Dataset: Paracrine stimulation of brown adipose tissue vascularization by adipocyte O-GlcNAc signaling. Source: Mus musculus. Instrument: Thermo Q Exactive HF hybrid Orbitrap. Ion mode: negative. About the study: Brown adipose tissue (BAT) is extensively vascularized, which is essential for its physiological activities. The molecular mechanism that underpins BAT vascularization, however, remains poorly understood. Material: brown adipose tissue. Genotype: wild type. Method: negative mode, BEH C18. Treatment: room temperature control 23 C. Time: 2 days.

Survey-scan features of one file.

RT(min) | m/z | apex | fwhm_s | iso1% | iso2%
0.54 | 172.9580 | 1.7e4 | 3 | - | -
0.54 | 308.0985 | 1.3e4 | 3 | - | -
0.55 | 111.0087 | 1.2e5 | 3 | - | -
0.55 | 94.0298 | 2.0e4 | 12 | - | -
0.56 | 87.0087 | 8.8e4 | 4 | - | -
0.56 | 264.9517 | 8.2e4 | 3 | - | -
0.56 | 217.0160 | 8.0e4 | 2 | - | -
0.56 | 497.0648 | 2.1e4 | 3 | - | -
0.58 | 372.9846 | 2.4e5 | 2 | - | -
0.58 | 219.0117 | 2.3e5 | 3 | - | -
0.58 | 579.0273 | 9.5e4 | 3 | - | -
0.58 | 399.0097 | 9.1e4 | 4 | - | -
0.58 | 436.9560 | 6.6e4 | 3 | - | -
0.58 | 303.0832 | 6.3e4 | 5 | - | -
0.58 | 401.0507 | 6.1e4 | 3 | - | -
0.58 | 84.7486 | 3.1e4 | 3 | - | -
0.58 | 285.0726 | 2.4e4 | 4 | - | -
0.58 | 358.0545 | 2.2e4 | 4 | - | -
0.58 | 196.9761 | 1.8e4 | 3 | - | -
0.58 | 344.0389 | 1.8e4 | 3 | - | -
0.58 | 274.0249 | 2.8e5 | 2 | - | -
0.58 | 184.9858 | 2.1e5 | 4 | - | -
0.58 | 282.9528 | 1.6e5 | 2 | - | -
0.58 | 261.0725 | 1.3e5 | 4 | - | -
0.58 | 196.9232 | 8.2e4 | 2 | - | -
0.58 | 247.0569 | 7.1e4 | 3 | - | -
0.58 | 243.0620 | 6.1e4 | 4 | - | -
0.58 | 166.9752 | 4.6e4 | 4 | - | -
0.58 | 133.0038 | 4.0e4 | 3 | - | -
0.58 | 229.0463 | 3.8e4 | 2 | - | -
0.59 | 387.0002 | 1.8e5 | 3 | - | -
0.59 | 266.9577 | 6.2e4 | 2 | - | -
0.59 | 451.0492 | 5.2e4 | 3 | - | -
0.60 | 549.0614 | 2.3e5 | 3 | - | -
0.60 | 326.9793 | 1.8e5 | 2 | - | -
0.60 | 319.0434 | 1.4e5 | 3 | - | -
0.60 | 116.9830 | 1.4e5 | 3 | - | -
0.60 | 316.0436 | 1.0e5 | 4 | - | -
0.60 | 97.9595 | 6.8e4 | 3 | - | -
0.60 | 138.9708 | 4.2e4 | 3 | - | -
0.61 | 489.0410 | 2.4e5 | 2 | - | -
0.61 | 218.0334 | 2.4e5 | 4 | - | -
0.61 | 196.9507 | 2.2e5 | 2 | - | -
0.61 | 230.0070 | 1.9e5 | 3 | - | -
0.61 | 231.0274 | 1.9e5 | 3 | - | -
0.61 | 178.9403 | 1.7e5 | 2 | - | -
0.61 | 195.9921 | 1.7e5 | 3 | - | -
0.61 | 169.0143 | 1.5e5 | 3 | - | -
0.61 | 266.9674 | 1.5e5 | 2 | - | -
0.61 | 219.0622 | 1.4e5 | 3 | - | -
0.61 | 454.9759 | 1.4e5 | 2 | - | -
0.61 | 533.0673 | 1.3e5 | 3 | - | -
0.61 | 393.0438 | 1.2e5 | 3 | - | -
0.61 | 112.9373 | 1.1e5 | 4 | - | -
0.61 | 387.0919 | 1.1e5 | 2 | - | -
0.61 | 182.0129 | 9.7e4 | 4 | - | -
0.61 | 118.9987 | 9.5e4 | 4 | - | -
0.61 | 209.0303 | 9.3e4 | 4 | - | -
0.61 | 230.9911 | 9.1e4 | 2 | - | -
0.61 | 186.9650 | 8.8e4 | 3 | - | -
0.61 | 246.0730 | 8.7e4 | 2 | - | -
0.61 | 668.0412 | 8.6e4 | 3 | - | -
0.61 | 629.1362 | 8.3e4 | 3 | - | -
0.61 | 204.9989 | 8.1e4 | 3 | - | -
0.61 | 103.0401 | 7.6e4 | 2 | - | -
0.61 | 223.0012 | 7.3e4 | 2 | - | -
0.61 | 207.0146 | 7.1e4 | 4 | - | -
0.61 | 333.5168 | 6.8e4 | 2 | - | -
0.61 | 239.0342 | 6.6e4 | 3 | - | -
0.61 | 235.9868 | 6.6e4 | 2 | - | -
0.61 | 189.0517 | 6.0e4 | 3 | - | -
0.61 | 271.1044 | 5.4e4 | 2 | - | -
0.61 | 698.0539 | 4.4e4 | 2 | - | -
0.62 | 230.5296 | 2.7e5 | 3 | - | -
0.62 | 462.0665 | 2.5e5 | 2 | - | -
0.62 | 258.0383 | 2.4e5 | 3 | - | -
0.62 | 260.0884 | 2.4e5 | 3 | - | -
0.62 | 265.9973 | 2.3e5 | 2 | - | -
0.62 | 224.0233 | 2.3e5 | 3 | - | -
0.62 | 185.0568 | 2.3e5 | 3 | - | -
0.62 | 174.0408 | 2.2e5 | 3 | - | -
0.62 | 398.0256 | 1.9e5 | 2 | - | -
0.62 | 306.0513 | 1.7e5 | 3 | - | -
0.62 | 103.0037 | 1.7e5 | 3 | - | -
0.62 | 170.0460 | 1.6e5 | 2 | - | -
0.62 | 163.0250 | 1.6e5 | 3 | - | -
0.62 | 274.1405 | 1.6e5 | 3 | - | -
0.62 | 201.0517 | 1.6e5 | 3 | - | -
0.62 | 402.9948 | 1.6e5 | 2 | - | -
0.62 | 144.0667 | 1.5e5 | 2 | - | -
0.62 | 208.9621 | 1.4e5 | 2 | - | -
0.62 | 72.9931 | 1.4e5 | 2 | - | -
0.62 | 138.9803 | 1.3e5 | 4 | - | -
0.62 | 258.7401 | 1.3e5 | 3 | - | -
0.62 | 368.0514 | 1.3e5 | 2 | - | -
0.62 | 233.0777 | 1.2e5 | 4 | - | -
0.62 | 171.0413 | 1.2e5 | 3 | - | -
0.62 | 306.0764 | 1.2e5 | 2 | - | -
0.62 | 220.0324 | 1.1e5 | 2 | - | -
0.62 | 215.0672 | 1.1e5 | 3 | - | -
0.62 | 243.0273 | 1.1e5 | 3 | - | -
0.62 | 193.0353 | 1.1e5 | 3 | - | -
0.62 | 378.0125 | 1.0e5 | 2 | - | -
0.62 | 274.1042 | 9.6e4 | 3 | - | -
0.62 | 371.0151 | 9.0e4 | 2 | - | -
0.62 | 201.0170 | 8.2e4 | 2 | - | -
0.62 | 259.3045 | 8.1e4 | 3 | - | -
0.62 | 204.0513 | 7.6e4 | 3 | - | -
0.62 | 267.0719 | 7.5e4 | 2 | - | -
0.62 | 80.9633 | 7.4e4 | 3 | - | -
0.62 | 290.0990 | 7.3e4 | 2 | - | -
0.62 | 162.0409 | 6.3e4 | 3 | - | -
0.62 | 304.1149 | 6.0e4 | 3 | - | -
0.62 | 154.9987 | 6.0e4 | 3 | - | -
0.62 | 560.0792 | 5.4e4 | 2 | - | -
0.62 | 388.0650 | 5.3e4 | 3 | - | -
0.62 | 301.0440 | 4.8e4 | 2 | - | -
0.62 | 284.0079 | 4.8e4 | 3 | - | -
0.62 | 191.7514 | 4.7e4 | 2 | - | -
0.63 | 199.8050 | 2.8e5 | 3 | - | -
0.63 | 387.1173 | 2.7e5 | 3 | - | -
0.63 | 314.0184 | 2.0e5 | 4 | - | -
0.63 | 263.0170 | 1.8e5 | 2 | - | -
0.63 | 160.8422 | 1.6e5 | 3 | - | -
0.63 | 523.0758 | 1.5e5 | 3 | - | -
0.63 | 260.1248 | 1.3e5 | 3 | - | -
0.63 | 247.0933 | 8.9e4 | 4 | - | -
0.63 | 253.0497 | 8.6e4 | 2 | - | -
0.63 | 124.3888 | 7.3e4 | 2 | - | -
0.63 | 136.8918 | 6.2e4 | 4 | - | -
0.63 | 299.0042 | 4.4e4 | 3 | - | -
0.63 | 406.0754 | 4.1e4 | 2 | - | -
0.63 | 302.0644 | 4.1e4 | 2 | - | -
0.64 | 196.0285 | 2.6e5 | 3 | - | -
0.64 | 354.0264 | 2.3e5 | 2 | - | -
0.64 | 312.0253 | 2.2e5 | 2 | - | -
0.64 | 162.8393 | 2.0e5 | 3 | - | -
0.64 | 283.0603 | 1.8e5 | 3 | - | -
0.64 | 94.9809 | 1.4e5 | 3 | - | -
0.64 | 114.0197 | 1.4e5 | 4 | - | -
0.64 | 223.9800 | 1.3e5 | 2 | - | -
0.64 | 236.0774 | 1.1e5 | 3 | - | -
0.64 | 251.0783 | 9.8e4 | 2 | - | -
0.64 | 73.0294 | 9.3e4 | 3 | - | -
0.64 | 452.0494 | 9.2e4 | 3 | - | -
0.64 | 80.9168 | 9.1e4 | 2 | - | -
0.64 | 316.0801 | 8.8e4 | 5 | - | -
0.64 | 533.1044 | 6.5e4 | 3 | - | -
0.64 | 228.0279 | 4.8e4 | 3 | - | -
0.64 | 302.9852 | 4.5e4 | 5 | - | -
0.65 | 343.9948 | 2.2e5 | 2 | - | -
0.65 | 79.9567 | 2.1e5 | 4 | - | -
0.65 | 82.9541 | 2.0e5 | 3 | - | -
0.65 | 300.0394 | 1.9e5 | 2 | - | -
0.65 | 106.9809 | 1.9e5 | 3 | - | -
0.65 | 181.0289 | 1.8e5 | 3 | - | -
0.65 | 365.0532 | 1.7e5 | 3 | - | -
0.65 | 479.0866 | 1.6e5 | 4 | - | -
0.65 | 447.0587 | 1.5e5 | 2 | - | -
0.65 | 161.0093 | 9.1e4 | 4 | - | -
0.65 | 140.9862 | 8.8e4 | 3 | - | -
0.65 | 290.0879 | 8.3e4 | 2 | - | -
0.65 | 234.0618 | 6.5e4 | 2 | - | -
0.66 | 272.9995 | 2.8e5 | 3 | - | -
0.66 | 185.0221 | 2.8e5 | 3 | - | -
0.66 | 198.0716 | 2.7e5 | 2 | - | -
0.66 | 124.9879 | 1.7e5 | 2 | - | -
0.66 | 254.0337 | 1.4e5 | 2 | - | -
0.66 | 304.0705 | 1.2e5 | 3 | - | -
0.66 | 375.1534 | 1.1e5 | 2 | - | -
0.66 | 175.0248 | 6.9e4 | 4 | - | -
0.66 | 109.0408 | 6.3e4 | 3 | - | -
0.66 | 197.9399 | 2.8e5 | 2 | - | -
0.66 | 275.0536 | 2.8e5 | 3 | - | -
0.66 | 174.0884 | 2.7e5 | 2 | - | -
0.66 | 176.0096 | 2.3e5 | 3 | - | -
0.66 | 146.9831 | 1.9e5 | 2 | - | -
0.66 | 201.0565 | 1.9e5 | 2 | - | -
0.66 | 156.9254 | 1.5e5 | 2 | - | -
0.66 | 307.1143 | 6.6e4 | 3 | - | -
0.66 | 203.0564 | 6.5e4 | 4 | - | -
0.66 | 272.0538 | 6.3e4 | 4 | - | -
0.66 | 216.0205 | 5.6e4 | 3 | - | -
0.67 | 143.0350 | 2.5e5 | 4 | - | -
0.67 | 164.0388 | 2.4e5 | 2 | - | -
0.67 | 265.0472 | 2.4e5 | 2 | - | -
0.67 | 284.0982 | 2.1e5 | 2 | - | -
0.67 | 298.0694 | 1.9e5 | 3 | - | -
0.67 | 239.0771 | 1.8e5 | 4 | - | -
0.67 | 370.0881 | 1.6e5 | 4 | - | -
0.67 | 161.9940 | 1.6e5 | 2 | - | -
0.67 | 142.9986 | 1.6e5 | 4 | - | -
0.67 | 141.9804 | 1.3e5 | 2 | - | -
0.67 | 325.1249 | 1.3e5 | 2 | - | -
0.67 | 175.9999 | 8.9e4 | 4 | - | -
0.67 | 229.0229 | 8.7e4 | 6 | - | -
0.67 | 99.0087 | 8.4e4 | 7 | - | -
0.67 | 212.0214 | 7.8e4 | 4 | - | -
0.67 | 168.0277 | 6.8e4 | 4 | - | -
0.67 | 327.0098 | 6.3e4 | 4 | - | -
0.67 | 207.9991 | 4.6e4 | 5 | - | -
0.68 | 145.0315 | 2.0e5 | 2 | - | -
0.68 | 131.0350 | 1.6e5 | 5 | - | -
0.68 | 250.0208 | 1.6e5 | 2 | - | -
0.68 | 247.0628 | 1.6e5 | 2 | - | -
0.68 | 199.0336 | 1.6e5 | 4 | - | -
0.68 | 149.0456 | 1.5e5 | 4 | - | -
0.68 | 196.0226 | 1.5e5 | 2 | - | -
0.68 | 219.0680 | 1.3e5 | 2 | - | -
0.68 | 180.9311 | 1.1e5 | 7 | - | -
0.68 | 202.0123 | 8.3e4 | 7 | - | -
0.68 | 257.0761 | 6.1e4 | 4 | - | -
0.68 | 240.9962 | 4.3e4 | 4 | - | -
0.69 | 220.0825 | 2.7e5 | 2 | - | -
0.69 | 384.0324 | 2.6e5 | 2 | - | -
0.69 | 334.0243 | 2.6e5 | 2 | - | -
0.69 | 209.0666 | 2.5e5 | 3 | - | -
0.69 | 145.0507 | 2.5e5 | 2 | - | -
0.69 | 203.0733 | 2.4e5 | 3 | - | -
0.69 | 330.5747 | 2.4e5 | 2 | - | -
0.69 | 193.0353 | 2.4e5 | 2 | - | -
0.69 | 684.1409 | 2.3e5 | 2 | - | -
0.69 | 112.0517 | 2.2e5 | 2 | - | -
0.69 | 166.0180 | 2.0e5 | 2 | - | -
0.69 | 426.0218 | 2.0e5 | 2 | - | -
0.69 | 414.0432 | 1.8e5 | 4 | - | -
0.69 | 203.0495 | 1.8e5 | 2 | - | -
0.69 | 349.9982 | 1.8e5 | 3 | - | -
0.69 | 495.6023 | 1.7e5 | 2 | - | -
0.69 | 256.9901 | 1.7e5 | 2 | - | -
0.69 | 520.9694 | 1.7e5 | 2 | - | -
0.69 | 187.1088 | 1.6e5 | 2 | - | -
0.69 | 476.0927 | 1.6e5 | 2 | - | -
0.69 | 222.0981 | 1.4e5 | 2 | - | -
0.69 | 173.0932 | 1.3e5 | 2 | - | -
0.69 | 348.0367 | 1.3e5 | 2 | - | -
0.69 | 588.0746 | 1.3e5 | 3 | - | -
0.69 | 324.9776 | 1.3e5 | 2 | - | -
0.69 | 504.9954 | 1.2e5 | 2 | - | -
0.69 | 142.0510 | 1.2e5 | 3 | - | -
0.69 | 417.9857 | 1.1e5 | 2 | - | -
0.69 | 700.1142 | 1.0e5 | 2 | - | -
0.69 | 282.0106 | 1.0e5 | 3 | - | -
0.69 | 296.0684 | 9.6e4 | 3 | - | -
0.69 | 400.0062 | 9.5e4 | 2 | - | -
0.69 | 231.0984 | 9.1e4 | 3 | - | -
0.69 | 402.0116 | 8.9e4 | 2 | - | -
0.69 | 395.9569 | 8.9e4 | 4 | - | -
0.69 | 288.0834 | 8.5e4 | 3 | - | -
0.69 | 722.0966 | 8.4e4 | 2 | - | -
0.69 | 188.0929 | 8.3e4 | 3 | - | -
0.69 | 281.0362 | 7.8e4 | 5 | - | -
0.69 | 100.0404 | 7.5e4 | 2 | - | -
0.69 | 93.0458 | 7.3e4 | 4 | - | -
0.69 | 171.0776 | 7.1e4 | 2 | - | -
0.69 | 433.9593 | 6.9e4 | 4 | - | -
0.69 | 351.0555 | 6.8e4 | 2 | - | -
0.69 | 467.9935 | 6.5e4 | 2 | - | -
0.69 | 142.0122 | 5.2e4 | 4 | - | -
0.69 | 238.0234 | 4.2e4 | 7 | - | -
0.70 | 327.9694 | 2.0e5 | 4 | - | -
0.70 | 254.9261 | 1.9e5 | 5 | - | -
0.70 | 122.0248 | 1.3e5 | 10 | - | -
0.70 | 320.0338 | 1.2e5 | 3 | - | -
0.70 | 340.9517 | 1.2e5 | 2 | - | -
0.70 | 170.9444 | 1.1e5 | 4 | - | -
0.70 | 468.9563 | 9.6e4 | 2 | - | -
0.70 | 359.9174 | 9.1e4 | 4 | - | -
0.70 | 232.9443 | 8.6e4 | 5 | - | -
0.70 | 278.1242 | 8.6e4 | 2 | - | -
0.70 | 250.0306 | 8.1e4 | 2 | - | -
0.70 | 239.0147 | 8.1e4 | 2 | - | -
0.70 | 327.0234 | 7.6e4 | 3 | - | -
0.70 | 322.9137 | 7.0e4 | 4 | - | -
0.70 | 186.9389 | 6.4e4 | 5 | - | -
0.70 | 395.0109 | 5.7e4 | 3 | - | -
0.70 | 379.0367 | 4.9e4 | 3 | - | -
0.70 | 349.0240 | 4.8e4 | 3 | - | -
0.70 | 172.9413 | 4.5e4 | 4 | - | -
0.70 | 485.9725 | 4.3e4 | 2 | - | -
0.70 | 438.0751 | 3.6e4 | 3 | - | -
0.71 | 200.0330 | 2.7e5 | 4 | - | -
0.71 | 238.9315 | 2.7e5 | 5 | - | -
0.71 | 270.9000 | 2.0e5 | 6 | - | -
0.71 | 343.9435 | 1.8e5 | 4 | - | -
0.71 | 306.9189 | 1.4e5 | 4 | - | -
0.71 | 118.9308 | 1.4e5 | 6 | - | -
0.71 | 334.0753 | 1.2e5 | 4 | - | -
0.71 | 338.8668 | 1.2e5 | 4 | - | -
0.71 | 292.9875 | 1.1e5 | 3 | - | -
0.71 | 92.0254 | 1.0e5 | 3 | - | -
0.71 | 336.0078 | 9.9e4 | 4 | - | -
0.71 | 286.8740 | 9.3e4 | 5 | - | -
0.71 | 351.0348 | 9.2e4 | 5 | - | -
0.71 | 179.0074 | 9.0e4 | 2 | - | -
0.71 | 152.0233 | 8.8e4 | 3 | - | -
0.71 | 136.0283 | 8.3e4 | 3 | - | -
0.71 | 390.8800 | 6.7e4 | 3 | - | -
0.71 | 388.0213 | 6.2e4 | 3 | - | -
0.71 | 403.0481 | 6.1e4 | 3 | - | -
0.71 | 236.0151 | 5.7e4 | 6 | - | -
0.71 | 108.0204 | 5.6e4 | 2 | - | -
0.71 | 187.9967 | 5.5e4 | 5 | - | -
0.71 | 406.8749 | 5.4e4 | 4 | - | -
0.71 | 120.9278 | 4.8e4 | 6 | - | -
0.72 | 259.9819 | 2.3e5 | 5 | - | -
0.72 | 254.9054 | 1.8e5 | 5 | - | -
0.72 | 264.0276 | 1.8e5 | 6 | - | -
0.72 | 322.8928 | 1.7e5 | 3 | - | -
0.72 | 411.9308 | 1.5e5 | 4 | - | -
0.72 | 293.0486 | 1.3e5 | 3 | - | -
0.72 | 275.9558 | 1.2e5 | 4 | - | -
0.72 | 254.0256 | 1.1e5 | 5 | - | -
0.72 | 240.9286 | 1.0e5 | 4 | - | -
0.72 | 338.8877 | 1.0e5 | 5 | - | -
0.72 | 316.0413 | 9.9e4 | 4 | - | -
0.72 | 324.9568 | 9.1e4 | 4 | - | -
0.72 | 308.9827 | 8.9e4 | 4 | - | -
0.72 | 218.9926 | 8.2e4 | 7 | - | -
0.72 | 406.8541 | 8.0e4 | 3 | - | -
0.72 | 270.8791 | 7.6e4 | 5 | - | -
0.72 | 308.9616 | 7.4e4 | 4 | - | -
0.72 | 324.8901 | 7.4e4 | 3 | - | -
0.72 | 290.0371 | 7.3e4 | 7 | - | -
0.72 | 332.0152 | 6.9e4 | 5 | - | -
0.72 | 256.9025 | 6.9e4 | 3 | - | -
0.72 | 422.8487 | 6.2e4 | 3 | - | -
0.72 | 495.8916 | 5.9e4 | 3 | - | -
0.72 | 240.0101 | 5.7e4 | 4 | - | -
0.72 | 479.9179 | 5.4e4 | 4 | - | -
0.72 | 474.8411 | 5.4e4 | 4 | - | -
0.72 | 419.0222 | 5.2e4 | 3 | - | -
0.72 | 501.0083 | 4.4e4 | 4 | - | -
0.72 | 756.8235 | 4.3e4 | 3 | - | -
0.72 | 202.0485 | 4.1e4 | 4 | - | -
0.72 | 631.8685 | 3.6e4 | 2 | - | -
0.73 | 224.9990 | 1.2e5 | 4 | - | -
0.73 | 427.9048 | 1.0e5 | 3 | - | -
0.73 | 146.1017 | 9.5e4 | 9 | - | -
0.73 | 354.8615 | 8.8e4 | 5 | - | -
0.73 | 520.9093 | 8.5e4 | 3 | - | -
0.73 | 112.6546 | 8.1e4 | 2 | - | -
0.73 | 113.3181 | 8.1e4 | 2 | - | -
0.73 | 224.0150 | 6.3e4 | 4 | - | -
0.73 | 234.9874 | 5.9e4 | 6 | - | -
0.73 | 302.9746 | 4.7e4 | 3 | - | -
0.73 | 448.9955 | 4.2e4 | 5 | - | -
0.73 | 672.8596 | 4.0e4 | 3 | - | -
0.73 | 354.8405 | 3.1e4 | 4 | - | -
0.74 | 452.9222 | 2.5e5 | 5 | - | -
0.74 | 620.8466 | 2.3e5 | 4 | 14 | 15
0.74 | 652.7940 | 2.2e5 | 5 | - | -
0.74 | 212.9209 | 2.1e5 | 6 | - | -
0.74 | 284.0183 | 1.9e5 | 11 | - | -
0.74 | 604.8710 | 1.5e5 | 3 | - | -
0.74 | 720.7828 | 1.4e5 | 4 | - | -
0.74 | 668.7679 | 8.5e4 | 5 | - | -
0.74 | 325.0531 | 7.2e4 | 7 | - | -
0.74 | 248.6942 | 7.1e4 | 2 | - | -
0.74 | 287.0007 | 6.8e4 | 4 | - | -
0.74 | 352.0058 | 6.2e4 | 4 | - | -
0.74 | 654.7919 | 6.0e4 | 4 | - | -
0.74 | 297.0467 | 5.9e4 | 5 | - | -
0.74 | 246.9945 | 5.6e4 | 3 | - | -
0.74 | 100.9647 | 5.1e4 | 5 | - | -
0.74 | 176.0442 | 4.8e4 | 5 | - | -
0.74 | 367.9797 | 4.7e4 | 4 | - | -
0.74 | 461.0278 | 4.0e4 | 6 | - | -
0.74 | 516.9827 | 3.9e4 | 4 | - | -
0.74 | 166.9938 | 3.9e4 | 4 | - | -
0.74 | 722.7803 | 3.6e4 | 2 | - | -
0.74 | 856.7582 | 3.6e4 | 4 | - | -
0.74 | 588.8973 | 3.5e4 | 3 | - | -
0.74 | 264.6421 | 3.5e4 | 3 | - | -
0.74 | 270.0356 | 3.4e4 | 3 | - | -
0.74 | 602.7777 | 3.4e4 | 3 | - | -
0.74 | 249.2285 | 3.4e4 | 2 | - | -
0.74 | 872.7321 | 3.3e4 | 4 | - | -
0.74 | 460.9309 | 2.6e4 | 4 | - | -
0.74 | 438.8227 | 2.4e4 | 4 | - | -
0.74 | 79.2384 | 2.1e4 | 3 | - | -
0.75 | 636.8203 | 2.7e5 | 4 | 17 | 23
0.75 | 516.8175 | 2.7e5 | 5 | 12 | 33
0.75 | 296.8820 | 2.6e5 | 5 | - | -
0.75 | 584.8058 | 2.6e5 | 5 | - | -
0.75 | 229.0594 | 2.2e5 | 7 | - | -
0.75 | 170.9478 | 1.9e5 | 4 | - | -
0.75 | 232.0049 | 1.8e5 | 5 | - | -
0.75 | 129.9629 | 1.7e5 | 7 | - | -
0.75 | 704.8090 | 1.4e5 | 4 | - | -
0.75 | 688.8351 | 1.0e5 | 4 | - | -
0.75 | 365.0343 | 9.5e4 | 5 | - | -
0.75 | 532.7913 | 8.9e4 | 3 | - | -
0.75 | 736.7559 | 8.2e4 | 4 | - | -
0.75 | 380.8434 | 8.1e4 | 5 | - | -
0.75 | 788.7713 | 7.0e4 | 4 | - | -
0.75 | 393.0404 | 7.0e4 | 6 | - | -
0.75 | 804.7447 | 7.0e4 | 4 | - | -
0.75 | 772.7970 | 6.0e4 | 4 | - | -
0.75 | 381.0083 | 5.7e4 | 5 | - | -
